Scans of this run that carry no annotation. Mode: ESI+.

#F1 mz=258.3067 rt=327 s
105.0322 (93), 123.0792 (20), 163.0759 (100), 164.0786 (52), 171.0979 (22), 173.1336 (20), 189.1099 (39), 199.8968 (22), 208.1346 (22), 212.2043 (20), 222.1124 (23), 225.1872 (22), 241.1705 (21), 256.1339 (21)

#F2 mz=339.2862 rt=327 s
93.0688 (1), 106.0518 (1), 149.0590 (1), 163.0750 (2), 211.0994 (2), 214.1492 (1), 247.0957 (1), 253.1042 (1), 289.9762 (1), 297.1740 (1), 319.1870 (1), 337.1046 (100), 337.2332 (2), 337.2744 (2)

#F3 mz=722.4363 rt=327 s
105.0699 (16), 143.0856 (24), 169.1003 (14), 171.1225 (14), 183.1144 (18), 225.1651 (32), 285.1840 (50), 345.2060 (44), 405.2287 (46), 465.2461 (16), 586.2907 (17), 645.3146 (100), 646.3159 (46), 720.4182 (16)

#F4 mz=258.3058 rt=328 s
103.0774 (22), 109.0994 (22), 125.0967 (26), 132.0074 (22), 163.0726 (100), 165.0862 (22), 168.1136 (30), 191.0577 (23), 191.1814 (23), 201.0903 (27), 217.1710 (24), 223.9412 (24), 239.1996 (23), 240.2765 (53)

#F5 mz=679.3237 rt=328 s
113.0617 (3), 161.0967 (5), 237.1592 (3), 244.1448 (3), 337.1053 (49), 338.1071 (6), 339.1222 (5), 365.1361 (100), 366.1377 (30), 367.1464 (5), 367.2143 (4), 367.2498 (7), 520.8074 (4), 676.3820 (4)

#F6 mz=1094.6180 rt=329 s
91.0533 (66), 132.0874 (61), 143.0864 (72), 207.1145 (85), 357.2194 (84), 417.2392 (82), 477.2544 (97), 679.3055 (98), 680.3022 (81), 739.3265 (90), 799.3551 (88), 919.3901 (88), 957.4280 (100), 1017.4399 (88)

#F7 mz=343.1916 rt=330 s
105.0330 (56), 106.0379 (9), 123.1210 (5), 155.1098 (5), 159.1119 (5), 161.0640 (6), 163.0752 (100), 164.0768 (11), 231.2294 (5), 251.2413 (5), 253.2148 (5), 255.0499 (6), 258.1071 (5), 289.1843 (6)

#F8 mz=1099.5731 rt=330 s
143.0872 (51), 417.2425 (78), 477.2617 (52), 559.2658 (46), 619.2882 (45), 679.3086 (56), 739.3292 (93), 740.3340 (60), 799.3499 (73), 859.3787 (96), 919.3930 (100), 920.3864 (61), 1095.4957 (54), 1096.5271 (46)

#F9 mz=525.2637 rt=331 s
95.0859 (73), 143.1166 (78), 149.0614 (70), 155.1049 (62), 217.0744 (65), 247.1457 (78), 261.1089 (100), 346.1647 (76), 369.2229 (76), 469.3358 (73), 473.2653 (65), 489.3571 (92), 505.2927 (92), 507.3539 (65)

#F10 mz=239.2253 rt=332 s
95.0820 (14), 105.0332 (53), 119.0836 (18), 129.0921 (14), 137.1320 (14), 139.1144 (10), 147.1180 (10), 161.1322 (19), 163.0753 (100), 164.0799 (14), 178.1625 (10), 203.1779 (28), 221.1883 (13), 226.1185 (11)

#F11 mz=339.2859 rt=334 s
91.0507 (2), 105.0334 (3), 123.1190 (2), 125.1013 (2), 129.9031 (2), 154.9342 (2), 163.0746 (5), 200.1303 (2), 254.1841 (2), 263.2659 (2), 280.2112 (2), 337.1037 (100), 337.1541 (2), 337.2329 (7)

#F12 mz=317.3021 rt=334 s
95.0821 (15), 105.0334 (30), 141.1254 (11), 147.1160 (8), 149.0599 (100), 150.0617 (19), 153.1297 (8), 155.1464 (11), 181.1600 (8), 245.2253 (17), 253.2517 (22), 263.2372 (21), 281.2491 (12), 299.2608 (19)

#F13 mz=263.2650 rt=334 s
123.1190 (5), 161.1323 (6), 171.1421 (4), 172.1332 (6), 185.2168 (5), 195.1052 (5), 198.1915 (5), 208.0487 (5), 223.0549 (5), 226.1665 (5), 227.1543 (6), 261.1087 (100)

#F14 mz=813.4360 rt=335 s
117.0689 (62), 145.0995 (86), 155.0856 (62), 169.0992 (72), 195.1171 (73), 209.1346 (54), 222.1361 (58), 223.1431 (56), 251.1804 (100), 337.1045 (65), 372.2242 (62), 513.2543 (83), 810.4115 (79), 811.4014 (52)

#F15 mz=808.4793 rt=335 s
143.0851 (19), 183.1175 (18), 251.1796 (28), 311.2032 (34), 312.1978 (14), 371.2206 (32), 431.2416 (46), 491.2581 (19), 513.2476 (13), 551.2966 (14), 671.3340 (21), 672.3337 (17), 731.3486 (100), 732.3526 (54)

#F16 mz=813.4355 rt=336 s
117.0692 (42), 128.0584 (47), 131.0873 (73), 133.0972 (61), 143.0842 (100), 145.0999 (59), 181.0992 (70), 185.1344 (44), 209.1327 (47), 251.1798 (99), 311.2010 (56), 393.1985 (62), 733.3487 (43), 810.4045 (48)

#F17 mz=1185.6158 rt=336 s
443.2534 (42), 563.3057 (38), 825.3714 (38), 885.3897 (81), 886.3900 (58), 945.4020 (84), 946.4202 (42), 947.4139 (37), 1005.4345 (56), 1007.4387 (39), 1065.4508 (100), 1066.4542 (49), 1125.4727 (60), 1181.5214 (44)

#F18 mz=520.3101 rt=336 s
105.0336 (37), 116.9636 (9), 117.0920 (36), 163.0755 (100), 164.0771 (9), 207.0662 (9), 221.1174 (19), 222.1214 (9), 239.1283 (8), 303.1919 (12), 359.1386 (9), 364.2507 (8), 369.1352 (11), 503.2173 (8)

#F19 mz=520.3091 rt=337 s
105.0331 (44), 106.0360 (9), 117.0914 (23), 163.0741 (100), 164.0778 (14), 207.0648 (13), 221.1134 (27), 222.1340 (12), 265.1106 (15), 282.1582 (9), 290.1644 (8), 323.1447 (17), 362.1326 (8), 518.2932 (10)

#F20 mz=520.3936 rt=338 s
104.1088 (44), 105.0332 (31), 117.0905 (27), 163.0760 (100), 164.0756 (17), 184.0738 (30), 221.1159 (15), 257.1149 (14), 263.1272 (13), 323.1491 (17), 369.1313 (13), 502.3250 (15), 503.3344 (13), 517.3221 (20)

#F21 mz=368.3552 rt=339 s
99.0780 (11), 106.0854 (42), 107.0533 (13), 120.0912 (11), 121.1065 (12), 136.9389 (13), 151.1172 (12), 184.0686 (12), 260.0723 (14), 307.2620 (36), 308.2665 (17), 351.2558 (18), 360.2093 (13), 366.1409 (100)

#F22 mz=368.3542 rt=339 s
88.0723 (6), 105.0693 (6), 119.0846 (6), 123.0837 (6), 163.1170 (6), 215.1776 (6), 237.1044 (6), 262.1348 (7), 272.1495 (7), 307.2624 (46), 339.2711 (6), 346.9125 (6), 365.1361 (20), 366.1381 (100)

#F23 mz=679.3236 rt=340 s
199.1078 (5), 335.1857 (5), 337.1054 (53), 338.1068 (16), 339.1064 (11), 351.1238 (11), 365.1354 (100), 366.1389 (27), 367.1442 (8), 490.7024 (5), 532.1671 (5), 621.8207 (5), 677.3817 (6), 679.3264 (7)

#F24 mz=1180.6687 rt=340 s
117.0704 (59), 181.0948 (75), 195.1170 (56), 221.1292 (62), 235.1399 (57), 251.1817 (63), 405.2463 (59), 503.2806 (85), 765.3447 (65), 825.3688 (90), 945.4120 (87), 1005.4265 (78), 1065.4529 (100), 1125.4752 (68)

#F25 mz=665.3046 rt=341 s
182.9992 (6), 227.1219 (8), 265.1487 (7), 337.1021 (57), 338.1093 (22), 349.2135 (7), 351.1213 (100), 352.1233 (19), 353.0812 (12), 353.1292 (8), 591.2104 (6), 646.5526 (6), 663.4584 (7), 665.2985 (6)

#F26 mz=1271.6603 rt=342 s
409.2538 (26), 529.2922 (37), 971.4216 (34), 1031.4608 (40), 1032.4396 (40), 1033.4595 (26), 1091.4709 (63), 1092.4635 (35), 1151.4844 (100), 1152.4939 (55), 1211.5099 (81), 1212.5154 (51), 1266.5386 (25), 1267.5680 (46)

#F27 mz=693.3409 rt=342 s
159.0819 (6), 251.0775 (6), 257.0988 (7), 351.1193 (60), 352.1314 (10), 353.1202 (9), 365.1367 (100), 366.1400 (18), 367.1416 (9), 483.3134 (6), 526.2849 (6), 553.2957 (6), 635.3885 (6), 691.3695 (9)

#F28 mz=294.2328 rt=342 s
112.0340 (72), 149.1342 (83), 163.0559 (83), 183.0988 (100), 192.9891 (72), 200.0345 (79), 205.1195 (90), 230.2057 (76), 230.2268 (83), 253.0535 (100), 274.1208 (79), 275.7922 (76), 277.1741 (83), 281.1570 (86)

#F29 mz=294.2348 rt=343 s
95.0898 (41), 105.0326 (50), 141.9607 (43), 154.1235 (39), 159.1182 (38), 197.1126 (41), 205.1168 (36), 215.0260 (41), 261.2165 (43), 275.2000 (43), 276.1128 (48), 277.2157 (100), 279.2327 (38), 281.9312 (46)

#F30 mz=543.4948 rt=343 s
91.0639 (4), 111.0782 (5), 112.0894 (4), 113.1506 (4), 128.8741 (4), 161.1323 (4), 272.2208 (100), 272.3102 (4), 273.2248 (17), 274.2246 (5), 313.2476 (4), 337.1116 (6), 367.1897 (4), 507.5002 (12)

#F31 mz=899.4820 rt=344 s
117.0698 (41), 119.0861 (41), 195.1117 (32), 197.1319 (35), 207.1163 (36), 209.1315 (35), 221.1358 (35), 277.1990 (43), 316.1858 (45), 337.2153 (100), 479.2414 (38), 480.2389 (32), 539.2582 (50), 599.2855 (39)

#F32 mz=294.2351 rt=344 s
121.1043 (100), 129.0908 (62), 177.1275 (57), 194.1260 (62), 198.9675 (69), 229.9615 (60), 246.1154 (60), 247.2071 (60), 261.2181 (62), 265.2081 (64), 275.2085 (55), 277.2139 (55), 279.1902 (57), 292.1876 (62)

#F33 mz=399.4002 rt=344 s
107.0862 (2), 112.0767 (2), 184.0201 (2), 209.1254 (2), 224.0723 (2), 296.2951 (100), 297.2986 (27), 298.3007 (3), 311.1608 (2), 331.1791 (2), 337.2161 (2), 343.2118 (2), 363.2600 (2), 396.3187 (2)

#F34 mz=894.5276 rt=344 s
93.0688 (20), 141.0674 (26), 147.1227 (20), 168.0927 (19), 181.1026 (19), 194.1039 (23), 207.1125 (23), 221.1305 (22), 337.2161 (34), 397.2421 (23), 458.2695 (19), 817.3868 (100), 818.3948 (21), 819.3954 (19)

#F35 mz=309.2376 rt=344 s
110.0297 (7), 111.0414 (4), 123.0457 (9), 133.1063 (4), 179.1096 (3), 187.1129 (4), 193.1217 (100), 194.1270 (13), 215.1805 (4), 239.1353 (4), 249.1572 (6), 267.1479 (6), 291.2000 (7), 293.2072 (11)

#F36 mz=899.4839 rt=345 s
119.0831 (75), 181.1028 (61), 193.1006 (100), 197.1300 (63), 249.1574 (49), 277.1920 (67), 278.1998 (54), 338.2177 (58), 479.2409 (49), 539.2694 (55), 599.2787 (49), 659.3094 (48), 660.3232 (52), 818.3866 (48)

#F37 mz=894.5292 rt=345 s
119.0854 (47), 141.0667 (51), 157.1016 (66), 209.1317 (48), 223.1478 (43), 278.1963 (40), 365.1542 (43), 458.2516 (69), 479.2405 (65), 517.2820 (49), 624.2971 (48), 752.3500 (48), 758.3765 (51), 817.3883 (100)

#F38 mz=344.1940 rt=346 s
105.0340 (29), 106.0367 (13), 157.1021 (6), 163.0755 (100), 164.0801 (14), 192.1836 (6), 193.1550 (5), 196.1118 (7), 251.1250 (8), 261.1314 (7), 275.1424 (8), 291.1591 (8), 305.2101 (6), 310.2497 (6)

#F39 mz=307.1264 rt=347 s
105.0341 (31), 135.0809 (20), 153.0908 (50), 158.1005 (11), 163.0741 (100), 164.0778 (18), 165.0884 (42), 171.1026 (18), 179.1054 (25), 193.1227 (14), 245.1905 (31), 263.1942 (25), 273.1846 (20), 291.1957 (94)

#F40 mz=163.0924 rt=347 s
91.0525 (4), 95.0859 (3), 105.0331 (100), 106.0356 (21), 124.0827 (5), 137.0948 (3), 152.0326 (5)

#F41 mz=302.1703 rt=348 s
105.0330 (48), 106.0369 (11), 145.0449 (6), 156.1442 (7), 157.1221 (7), 163.0756 (100), 164.0788 (25), 219.2122 (7), 223.1311 (7), 249.1534 (6), 261.1089 (6), 268.1562 (6), 293.1674 (7), 297.9904 (6)

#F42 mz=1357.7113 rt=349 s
193.1024 (21), 235.1532 (20), 616.3358 (20), 937.4143 (20), 1117.4814 (23), 1177.4856 (27), 1179.4885 (29), 1237.5367 (59), 1238.5265 (48), 1297.5452 (100), 1298.5472 (96), 1299.5519 (38), 1353.6274 (37), 1354.6173 (29)

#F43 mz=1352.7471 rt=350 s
341.1992 (35), 363.1812 (26), 555.3091 (41), 615.3257 (24), 675.3513 (61), 735.3741 (28), 997.4356 (28), 1058.4551 (33), 1117.4697 (47), 1177.4889 (66), 1237.5221 (100), 1238.5195 (37), 1297.5350 (91), 1298.5514 (58)

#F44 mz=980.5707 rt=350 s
119.0824 (60), 155.0834 (87), 167.0867 (53), 193.1007 (100), 207.1174 (77), 209.1324 (58), 213.1235 (56), 218.1165 (68), 221.1319 (71), 505.2606 (55), 625.2917 (90), 790.0180 (50), 903.4187 (90), 904.4212 (74)

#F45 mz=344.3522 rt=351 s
105.0331 (37), 106.0846 (6), 126.9000 (6), 145.0675 (8), 163.0754 (100), 164.0777 (14), 174.1265 (6), 192.1505 (6), 225.9542 (6), 269.1632 (6), 284.9335 (7), 303.2368 (7), 307.2314 (6), 310.2427 (7)

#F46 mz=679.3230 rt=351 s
107.0876 (4), 183.1177 (7), 283.1676 (4), 337.1047 (48), 338.1034 (10), 339.1135 (7), 363.6854 (4), 364.9870 (6), 365.1365 (100), 366.1392 (28), 469.2195 (6), 501.2134 (5), 665.3882 (5), 677.3650 (6)

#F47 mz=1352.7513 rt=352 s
193.0997 (40), 195.1154 (32), 197.1349 (29), 219.1240 (38), 237.1288 (30), 436.2616 (29), 675.3426 (43), 735.3563 (28), 1117.4969 (32), 1177.5082 (33), 1237.5242 (100), 1238.5178 (39), 1297.5426 (71), 1298.5555 (28)

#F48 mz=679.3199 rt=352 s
173.1022 (3), 181.1617 (4), 297.1707 (3), 335.1565 (4), 337.1040 (43), 338.1054 (15), 338.1765 (3), 365.1353 (100), 366.1377 (23), 367.1461 (5), 428.2119 (4), 518.2521 (4), 676.3600 (4), 677.3409 (4)

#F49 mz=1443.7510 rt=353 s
235.1554 (33), 521.2973 (48), 1068.4094 (29), 1263.5577 (35), 1323.5627 (54), 1324.5602 (36), 1383.5687 (100), 1384.5867 (94), 1385.5728 (68), 1385.6379 (42), 1386.5818 (38), 1439.6304 (36), 1440.6222 (29), 1441.6520 (44)

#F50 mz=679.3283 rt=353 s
105.0307 (3), 291.1684 (3), 317.1801 (3), 335.1882 (3), 337.1052 (100), 337.1960 (3), 338.1080 (20), 339.1048 (4), 365.1370 (80), 366.1367 (20), 367.1404 (3), 411.2079 (2), 463.1049 (2), 677.3708 (2)

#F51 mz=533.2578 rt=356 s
105.0333 (21), 106.0370 (2), 160.9916 (2), 163.0754 (15), 178.9998 (3), 197.0077 (2), 341.0692 (3), 362.1279 (100), 363.1295 (22), 399.1098 (3), 503.1366 (27), 504.1408 (6), 505.1391 (2), 531.3644 (3)

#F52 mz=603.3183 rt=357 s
167.1409 (6), 183.1421 (7), 199.1051 (6), 201.0879 (7), 227.1394 (10), 261.1110 (59), 262.1091 (9), 267.1676 (6), 338.1736 (6), 346.1170 (6), 365.1332 (100), 365.2419 (6), 366.1351 (29), 432.7539 (6)

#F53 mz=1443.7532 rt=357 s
821.4047 (29), 1143.4885 (39), 1203.5050 (29), 1263.5367 (53), 1264.5441 (62), 1265.5490 (40), 1323.5654 (59), 1324.5635 (83), 1325.5657 (29), 1383.5742 (100), 1384.5925 (88), 1385.5895 (55), 1385.6085 (45), 1439.6622 (40)

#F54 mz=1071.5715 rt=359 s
180.0875 (66), 181.1019 (89), 207.1180 (69), 221.1299 (72), 235.1471 (66), 449.2649 (100), 712.3337 (77), 771.3513 (77), 832.3806 (95), 891.3828 (79), 892.4084 (71), 893.3980 (71), 1067.5308 (72), 1068.5203 (89)

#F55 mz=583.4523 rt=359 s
102.0668 (46), 134.1014 (48), 147.0777 (63), 217.1918 (54), 233.1913 (72), 267.1567 (59), 273.2691 (48), 277.2156 (74), 407.1991 (57), 565.3662 (61), 574.8773 (52), 575.3735 (100), 580.4160 (50), 581.3966 (67)

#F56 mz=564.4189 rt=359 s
105.0334 (17), 149.0602 (100), 193.0865 (41), 277.2187 (13), 341.1019 (98), 510.8045 (16), 551.1903 (23), 553.3683 (17), 561.3312 (13), 561.3788 (45), 561.8799 (28), 562.3208 (15), 562.3820 (40), 562.8827 (14)

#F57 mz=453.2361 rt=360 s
102.0728 (47), 133.0907 (50), 166.0903 (86), 177.1125 (81), 188.1013 (48), 210.1147 (83), 254.1406 (86), 276.1558 (78), 277.2175 (76), 295.0734 (100), 387.2410 (74), 389.2156 (67), 390.2077 (48), 429.2467 (59)

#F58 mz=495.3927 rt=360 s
121.0637 (42), 233.1932 (22), 247.2022 (18), 276.1513 (22), 277.2142 (26), 430.7651 (35), 431.2563 (19), 433.7410 (28), 451.2361 (23), 486.8250 (100), 487.0846 (19), 487.3271 (74), 487.8299 (49), 489.3036 (62)

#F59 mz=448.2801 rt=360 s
105.0333 (25), 106.0367 (9), 118.0325 (7), 133.0854 (6), 149.0585 (42), 160.9910 (6), 163.0757 (100), 164.0812 (10), 183.9662 (6), 219.2094 (7), 221.1423 (8), 300.2979 (7), 303.1885 (6), 385.2144 (7)

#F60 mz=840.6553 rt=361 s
131.0841 (48), 133.0889 (31), 150.0705 (33), 159.1110 (46), 221.1505 (31), 233.0775 (31), 233.1906 (100), 234.1908 (35), 277.2133 (43), 474.1786 (39), 709.7953 (31), 823.5372 (76), 824.5618 (51), 825.5507 (31)

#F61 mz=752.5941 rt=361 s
118.0792 (53), 121.0644 (72), 131.0909 (33), 133.0880 (48), 135.1175 (34), 150.1144 (31), 191.0745 (31), 233.1899 (83), 234.1933 (51), 277.2101 (67), 321.2318 (35), 465.0790 (33), 735.4921 (100), 736.4916 (83)

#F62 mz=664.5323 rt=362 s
105.0346 (33), 107.0841 (23), 121.0634 (22), 147.0770 (25), 195.0467 (14), 227.0402 (14), 233.1948 (46), 303.2216 (29), 365.1339 (55), 366.1393 (35), 414.0706 (23), 430.2093 (14), 647.4391 (100), 648.4412 (66)

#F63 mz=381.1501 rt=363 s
105.0336 (100), 106.0364 (13), 131.0840 (8), 163.0743 (49), 164.0790 (12), 165.0748 (8), 229.9914 (8), 233.9924 (12), 252.0090 (24), 291.2268 (8), 310.0507 (74), 316.0027 (12), 328.0622 (19), 379.1465 (10)

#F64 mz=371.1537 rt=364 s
105.0332 (100), 106.0359 (14), 163.0752 (83), 164.0790 (11), 178.9961 (4), 253.0180 (6), 277.0396 (4), 293.0420 (4), 295.0390 (10), 309.0969 (7), 359.0355 (4), 368.1505 (6), 369.1186 (6), 369.2661 (4)

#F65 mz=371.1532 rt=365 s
105.0333 (100), 163.0753 (85), 164.0781 (9), 191.0204 (7), 192.0102 (5), 203.0153 (5), 243.0158 (5), 253.0154 (10), 309.0919 (11), 310.0924 (8), 311.0896 (6), 353.2679 (10), 368.1511 (8), 369.1111 (8)

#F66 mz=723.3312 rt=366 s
295.0977 (2), 362.1291 (3), 365.1338 (3), 366.1401 (5), 379.1534 (7), 380.1526 (3), 381.1100 (100), 382.1151 (26), 383.1094 (13), 551.2688 (3), 573.3222 (2), 719.8796 (2), 721.4627 (3), 723.3218 (3)

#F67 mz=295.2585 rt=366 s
107.0862 (24), 119.0863 (14), 135.0770 (13), 147.1162 (11), 151.1109 (43), 178.9996 (20), 193.1190 (12), 207.1437 (13), 215.0217 (11), 217.1917 (12), 249.2206 (19), 277.2159 (100), 278.2153 (24), 279.2276 (16)

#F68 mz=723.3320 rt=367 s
115.0684 (1), 217.1301 (1), 362.1244 (1), 379.1532 (2), 380.6952 (1), 381.1099 (100), 382.1127 (26), 383.1062 (10), 383.2442 (2), 384.1063 (3), 385.1030 (1), 411.0864 (1), 415.2314 (1), 554.7560 (1)

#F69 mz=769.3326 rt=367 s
105.0327 (7), 160.9889 (9), 163.0779 (8), 179.0001 (11), 215.0184 (7), 297.1364 (7), 323.0836 (16), 388.7322 (7), 399.1054 (8), 427.1073 (100), 428.1099 (22), 431.0985 (8), 445.1182 (37), 448.7180 (7)

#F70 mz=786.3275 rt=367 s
105.0331 (14), 163.0733 (21), 179.0018 (19), 197.0108 (15), 215.0213 (18), 260.0113 (12), 340.0664 (8), 444.0958 (86), 445.0937 (19), 446.0938 (10), 452.1908 (8), 462.1089 (100), 463.1033 (39), 464.1171 (13)

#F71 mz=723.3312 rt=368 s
105.0713 (1), 271.0944 (1), 315.0835 (1), 345.8541 (1), 381.1097 (100), 382.1115 (19), 383.1109 (10), 383.2535 (2), 384.2061 (1), 403.9865 (2), 442.1052 (2), 521.1982 (2), 552.3284 (2), 553.2726 (1)

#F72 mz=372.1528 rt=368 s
105.0337 (95), 106.0352 (12), 150.9840 (10), 156.9950 (5), 163.0746 (100), 164.0802 (7), 194.9718 (7), 221.0056 (6), 246.0063 (5), 253.0197 (5), 293.0355 (10), 295.0616 (5), 355.2082 (7), 370.1157 (54)

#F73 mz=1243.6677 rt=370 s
213.1207 (36), 501.2900 (36), 884.4128 (39), 943.4310 (44), 1003.4465 (61), 1063.4725 (58), 1064.4774 (36), 1123.4883 (98), 1124.5035 (100), 1183.5076 (51), 1184.5117 (67), 1239.5717 (67), 1240.5740 (39), 1241.5787 (36)

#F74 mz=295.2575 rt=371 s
93.0679 (15), 109.1023 (17), 133.0995 (12), 147.1160 (14), 151.1104 (35), 161.1295 (19), 173.1341 (14), 221.1549 (18), 231.2128 (17), 241.1935 (17), 249.2208 (13), 259.2061 (19), 277.2162 (100), 278.2188 (39)

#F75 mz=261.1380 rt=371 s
95.0856 (100), 103.0553 (62), 122.1040 (54), 127.0748 (56), 129.0547 (51), 131.0818 (56), 161.1312 (56), 163.1575 (72), 165.1700 (54), 208.1777 (67), 209.1081 (54), 219.2063 (54), 245.2301 (87), 259.1499 (69)

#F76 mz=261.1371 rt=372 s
93.0689 (47), 107.0822 (39), 113.0746 (37), 123.1181 (51), 133.0995 (67), 137.0949 (49), 147.1115 (47), 176.1552 (41), 179.1789 (43), 201.1639 (39), 203.0917 (57), 228.1653 (51), 245.2272 (100), 246.2279 (43)

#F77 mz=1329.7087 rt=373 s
171.1176 (33), 259.1479 (25), 707.3775 (30), 909.4199 (27), 1029.4733 (29), 1089.4736 (34), 1149.5042 (34), 1150.5024 (64), 1209.5176 (60), 1210.5255 (69), 1211.5453 (35), 1269.5457 (100), 1270.5634 (69), 1271.5466 (47)

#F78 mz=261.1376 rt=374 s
113.0957 (52), 123.1169 (50), 127.1108 (55), 135.1142 (60), 147.1116 (50), 167.1101 (50), 176.0709 (50), 186.0839 (50), 201.1810 (100), 202.1154 (62), 223.1302 (65), 226.8908 (57), 245.2252 (80), 259.1204 (52)

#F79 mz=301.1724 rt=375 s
105.0367 (38), 139.0737 (32), 175.1144 (34), 200.1556 (32), 201.1836 (37), 205.1965 (29), 207.0920 (33), 233.0957 (33), 243.1148 (30), 245.0763 (100), 246.0776 (38), 258.2481 (29), 268.2572 (29), 279.0543 (46)

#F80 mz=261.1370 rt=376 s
95.0845 (100), 137.0949 (81), 139.0690 (96), 169.0457 (81), 177.1091 (92), 181.0654 (88), 193.1191 (96), 197.0177 (77), 213.1555 (81), 222.0710 (92), 223.0023 (92), 227.1662 (81), 239.1385 (77), 259.1626 (96)

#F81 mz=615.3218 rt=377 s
127.1084 (3), 192.0706 (3), 215.0202 (2), 227.1393 (3), 227.2012 (16), 228.2034 (3), 301.1403 (4), 337.1036 (100), 338.1079 (27), 339.1156 (8), 340.0616 (6), 354.1337 (3), 597.4156 (3), 612.4789 (3)

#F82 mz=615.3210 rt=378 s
105.0725 (3), 227.2012 (15), 301.1396 (7), 336.9861 (2), 337.1035 (100), 338.1083 (24), 339.1106 (3), 411.2275 (3), 456.2968 (3), 577.3895 (2), 597.4056 (2), 598.4163 (2), 613.3258 (2), 613.3994 (2)

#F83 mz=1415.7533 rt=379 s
131.0863 (19), 365.2326 (23), 735.4102 (22), 1115.4998 (33), 1157.5688 (21), 1176.5494 (27), 1235.5516 (65), 1236.5596 (34), 1295.5641 (47), 1297.5861 (27), 1355.5841 (73), 1356.5933 (100), 1357.5995 (42), 1413.5983 (21)

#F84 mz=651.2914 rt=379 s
105.0326 (3), 150.0973 (4), 155.1099 (4), 161.1348 (3), 232.1344 (4), 326.2086 (4), 337.1042 (100), 338.1078 (27), 339.1227 (8), 365.1375 (6), 434.0822 (4), 648.4333 (4), 649.3292 (3), 649.4126 (6)

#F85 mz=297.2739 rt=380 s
95.0859 (16), 107.0851 (10), 109.1009 (25), 123.1162 (24), 127.1123 (27), 153.1279 (24), 155.1427 (25), 169.1230 (100), 170.1261 (14), 251.2369 (14), 261.2208 (11), 277.2148 (15), 279.2305 (82), 280.2350 (25)

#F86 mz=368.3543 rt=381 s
106.0866 (41), 107.0883 (13), 127.1465 (6), 183.1016 (6), 236.1196 (7), 244.1140 (7), 275.2083 (7), 276.1921 (8), 277.2074 (7), 307.2624 (21), 328.0173 (6), 349.3013 (7), 350.3131 (7), 366.1407 (100)

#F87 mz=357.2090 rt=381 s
105.0337 (33), 119.0467 (12), 120.0520 (4), 135.0470 (4), 163.0748 (100), 165.0806 (5), 177.0916 (26), 178.0936 (8), 254.9771 (5), 267.0862 (5), 305.2205 (5), 308.1556 (4), 355.2101 (5), 355.2841 (6)

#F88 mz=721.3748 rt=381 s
120.0891 (10), 141.0619 (10), 365.1340 (75), 366.1417 (25), 379.1505 (100), 380.1508 (45), 381.1076 (14), 381.1555 (15), 425.2220 (10), 443.0757 (10), 500.2436 (11), 500.7507 (10), 705.4843 (16), 706.4813 (12)

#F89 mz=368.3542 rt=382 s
101.0549 (7), 106.0873 (37), 109.0975 (13), 147.1139 (7), 227.1842 (7), 257.0927 (7), 263.2304 (7), 307.2659 (12), 308.2676 (15), 339.6705 (8), 348.3211 (8), 350.2993 (11), 365.1286 (18), 366.1387 (100)

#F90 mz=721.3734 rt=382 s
117.0690 (8), 243.1551 (7), 245.1402 (7), 251.1092 (8), 365.1367 (54), 366.1383 (10), 379.1508 (100), 380.1525 (28), 381.1043 (7), 439.2201 (10), 568.2583 (7), 705.4946 (7), 706.4837 (8), 719.4924 (9)

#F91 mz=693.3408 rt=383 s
133.0880 (8), 135.1164 (8), 144.0768 (8), 337.1037 (45), 338.1040 (13), 365.1417 (9), 379.1519 (100), 380.1562 (30), 381.1020 (10), 381.1673 (9), 401.1981 (9), 536.7957 (8), 573.5503 (8), 670.6246 (8)

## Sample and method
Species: Homo sapiens
Mass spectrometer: maXis
Sample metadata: material: skin swab
Study: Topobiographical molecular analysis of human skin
